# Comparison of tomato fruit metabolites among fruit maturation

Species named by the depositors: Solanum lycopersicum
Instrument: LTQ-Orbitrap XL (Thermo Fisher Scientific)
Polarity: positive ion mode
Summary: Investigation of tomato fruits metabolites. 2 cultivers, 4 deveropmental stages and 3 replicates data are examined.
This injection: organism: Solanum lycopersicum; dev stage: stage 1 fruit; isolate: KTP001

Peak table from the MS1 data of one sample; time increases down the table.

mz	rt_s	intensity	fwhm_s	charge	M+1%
325.143	1162	3.5e4	11	-	-
595.166	1164	6.2e4	9	-	-
578.112	1164	3.9e4	45	-	-
327.084	1166	4.3e4	19	-	-
199.299	1168	6.4e4	15	-	-
578.165	1168	3.6e4	17	-	-
147.031	1176	7.3e4	203	-	-
327.075	1176	6.2e4	17	-	-
578.003	1176	3.7e4	17	-	-
577.954	1176	3.5e4	15	-	-
199.292	1177	3.3e4	17	-	-
235.175	1179	4.3e4	13	-	-
225.112	1181	5.7e4	13	-	-
352.233	1181	5.1e4	86	-	-
404.191	1181	3.8e4	11	-	-
578.038	1181	3.4e4	24	-	-
282.218	1185	1.8e5	11	1	18
578.128	1185	5.1e4	13	-	-
327.079	1187	4.5e4	23	-	-
594.400	1189	1.5e5	9	1	28
295.102	1189	5.8e4	9	-	-
1050.548	1189	4.5e4	9	1	56
578.187	1191	4.2e4	23	-	-
534.291	1191	4.0e4	11	2	82
327.066	1192	6.7e4	39	-	-
327.076	1198	3.5e4	11	-	-
199.294	1200	6.1e4	13	-	-
327.070	1200	6.0e4	11	-	-
172.153	1200	4.7e4	195	-	-
578.171	1200	4.1e4	19	-	-
695.293	1202	7.9e4	11	1	32
841.351	1202	6.1e4	9	1	40
677.282	1202	5.2e4	11	-	-
578.141	1202	3.7e4	25	-	-
320.207	1204	3.4e4	30	-	-
127.039	1213	1.8e5	32	-	-
327.053	1213	6.5e4	13	-	-
110.060	1213	4.0e4	15	-	-
577.785	1217	3.7e4	9	-	-
577.804	1219	3.5e4	13	-	-
457.207	1223	9.6e4	11	1	31
327.058	1223	5.3e4	45	-	-
577.888	1223	4.1e4	13	-	-
327.070	1223	3.5e4	24	-	-
290.142	1223	3.5e4	11	-	-
199.294	1224	7.0e4	13	-	-
577.969	1226	4.8e4	15	-	-
235.176	1226	4.6e4	41	-	-
536.249	1228	5.6e4	11	-	-
374.196	1230	6.4e4	11	-	-
577.958	1232	3.5e4	21	-	-
578.038	1234	3.7e4	38	-	-
327.052	1240	4.6e4	11	-	-
592.384	1241	7.6e4	10	1	31
578.010	1241	3.7e4	36	-	-
538.218	1243	3.5e4	13	-	-
578.058	1243	3.5e4	19	-	-
702.261	1245	4.1e4	8	-	-
812.442	1249	4.6e4	9	-	-
577.928	1251	4.9e4	8	-	-
536.249	1253	6.1e4	11	-	-
235.176	1253	6.1e4	17	-	-
271.154	1253	4.4e4	112	-	-
199.296	1255	6.8e4	13	-	-
578.097	1255	3.9e4	9	-	-
235.184	1257	7.3e4	45	-	-
578.069	1257	3.5e4	38	-	-
900.496	1257	3.4e4	13	-	-
209.154	1258	4.7e4	13	-	-
578.235	1258	3.7e4	11	-	-
578.254	1258	3.6e4	15	-	-
195.138	1258	3.4e4	15	-	-
388.175	1264	8.9e4	11	1	24
592.384	1264	7.0e4	20	1	30
577.879	1270	3.6e4	13	-	-
199.294	1272	6.9e4	20	-	-
653.325	1274	6.5e4	9	2	50
578.103	1274	4.6e4	74	-	-
577.885	1275	3.8e4	12	-	-
832.469	1277	6.0e4	10	1	46
327.078	1277	5.6e4	12	-	-
577.926	1277	4.2e4	11	-	-
634.395	1277	3.7e4	9	-	-
392.228	1277	3.3e4	28	-	-
199.295	1279	7.6e4	26	-	-
577.952	1279	5.0e4	13	-	-
577.940	1279	4.1e4	10	-	-
578.041	1279	4.0e4	40	-	-
290.160	1279	3.8e4	31	-	-
190.065	1279	3.6e4	21	-	-
577.910	1279	3.4e4	17	-	-
289.092	1279	3.3e4	12	-	-
259.081	1280	1.2e5	10	-	-
115.039	1280	9.3e4	10	-	-
241.071	1280	8.4e4	12	-	-
327.068	1280	6.8e4	10	-	-
756.453	1280	6.3e4	10	-	-
414.336	1280	6.2e4	10	-	-
554.781	1280	5.5e4	10	2	68
116.728	1280	5.2e4	10	-	-
